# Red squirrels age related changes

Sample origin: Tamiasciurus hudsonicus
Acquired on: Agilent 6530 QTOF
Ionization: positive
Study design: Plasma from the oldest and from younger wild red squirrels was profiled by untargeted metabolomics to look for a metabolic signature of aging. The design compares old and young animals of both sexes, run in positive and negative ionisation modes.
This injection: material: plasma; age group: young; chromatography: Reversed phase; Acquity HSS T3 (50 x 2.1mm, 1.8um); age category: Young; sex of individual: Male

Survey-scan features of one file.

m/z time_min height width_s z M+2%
110.009 0.51 1.9e5 3 1 13
151.035 0.51 8.4e4 3 1 14
146.165 0.53 5.1e4 3 - -
147.113 0.53 4.3e4 2 1 -
133.097 0.53 3.6e4 2 1 -
702.863 0.55 7.2e4 3 1 -
770.850 0.55 5.9e4 2 1 4
838.837 0.55 5.7e4 2 1 5
906.824 0.55 3.5e4 2 - -
974.812 0.55 2.5e4 2 - -
226.952 0.56 4.6e5 3 1 1
90.977 0.56 1.7e5 3 1 -
158.964 0.56 1.3e5 3 - -
430.914 0.56 1.2e5 3 1 3
362.927 0.56 9.7e4 3 1 2
498.902 0.56 6.8e4 3 1 3
566.889 0.56 6.4e4 3 - -
242.926 0.56 5.4e4 3 1 8
634.876 0.56 5.1e4 3 1 4
294.939 0.56 2.9e4 3 - -
420.885 0.57 2.5e4 2 - -
216.923 0.58 1.2e5 2 - -
218.920 0.58 3.6e4 2 - -
280.092 0.60 4.9e4 2 1 -
206.893 0.60 2.6e4 3 - -
80.948 0.61 7.6e4 3 - -
151.123 0.64 4.4e5 2 1 1
61.024 0.64 2.7e5 3 1 -
76.058 0.64 1.0e5 2 1 -
118.164 0.64 4.4e4 2 - -
121.051 0.64 2.9e4 3 - -
136.028 0.64 2.3e4 3 - -
175.036 0.64 2.2e4 3 - -
193.133 0.65 2.7e5 2 1 -
257.126 0.65 1.1e5 3 - -
132.056 0.66 2.9e5 2 1 -
154.038 0.66 3.4e4 3 - -
150.055 0.66 2.9e4 3 - -
173.022 0.67 4.8e4 3 - -
70.048 0.68 1.2e5 2 - -
263.194 0.70 7.6e4 3 - -
118.181 0.70 4.6e4 2 - -
254.106 0.72 2.4e4 4 1 -
193.153 0.73 4.6e4 4 1 -
215.016 0.75 7.3e4 4 1 -
236.998 0.75 2.5e4 4 - -
135.004 0.84 2.8e4 8 - -
148.097 0.85 5.6e4 15 1 -
175.003 0.87 2.4e4 25 - -
118.087 0.89 9.0e5 6 1 1
72.082 0.89 6.6e5 5 1 -
130.050 0.89 1.8e5 4 1 -
204.123 0.93 3.6e4 4 1 -
139.051 0.94 6.7e4 5 - -
130.087 0.96 9.6e5 5 1 1
84.082 0.96 7.5e4 5 1 -
152.065 0.96 5.2e4 2 - -
159.026 0.99 1.1e5 14 1 -
160.098 0.99 2.3e4 6 1 -
150.060 0.99 6.4e5 5 1 -
133.033 0.99 9.7e4 5 1 -
104.054 1.00 5.5e4 5 1 5
318.121 1.03 3.4e4 13 1 -
291.229 1.04 8.0e4 7 1 3
146.119 1.04 1.1e6 7 1 -
215.018 1.04 3.0e4 5 1 -
137.048 1.10 8.6e5 11 1 -
273.086 1.10 2.2e4 7 1 3
159.030 1.11 1.0e5 6 1 2
123.057 1.11 6.2e4 6 - -
295.069 1.11 5.6e4 7 1 3
139.054 1.19 2.8e4 9 - -
130.054 1.22 1.2e5 6 1 -
152.036 1.22 2.9e4 6 - -
129.055 1.24 1.2e5 11 - -
153.041 1.29 9.3e4 7 1 3
160.099 1.29 4.2e4 13 1 -
182.080 1.34 1.3e6 6 1 1
165.054 1.34 2.1e5 6 1 -
136.075 1.34 9.9e4 6 - -
132.102 1.54 3.3e6 13 1 1
86.097 1.54 1.5e6 15 1 -
559.152 1.54 1.5e5 23 1 -
291.070 1.54 8.1e4 29 1 3
154.083 1.54 2.6e4 12 1 -
231.084 1.57 2.4e4 4 1 -
340.197 1.58 2.8e4 4 1 3
218.139 1.66 2.8e4 6 1 -
922.010 1.69 1.0e5 3 1 3
164.074 1.71 6.9e4 6 1 6
131.075 1.72 9.8e4 6 - -
121.051 1.72 3.8e4 6 1 -
231.084 1.81 3.6e4 5 - -
153.065 1.84 8.3e4 12 - -
152.057 1.87 2.4e4 7 - -
137.046 1.88 1.4e6 8 1 -
269.089 1.88 6.4e5 6 1 2
537.170 1.88 4.2e5 4 1 5
284.099 1.88 5.3e4 6 1 3
162.059 1.93 3.9e5 8 1 5
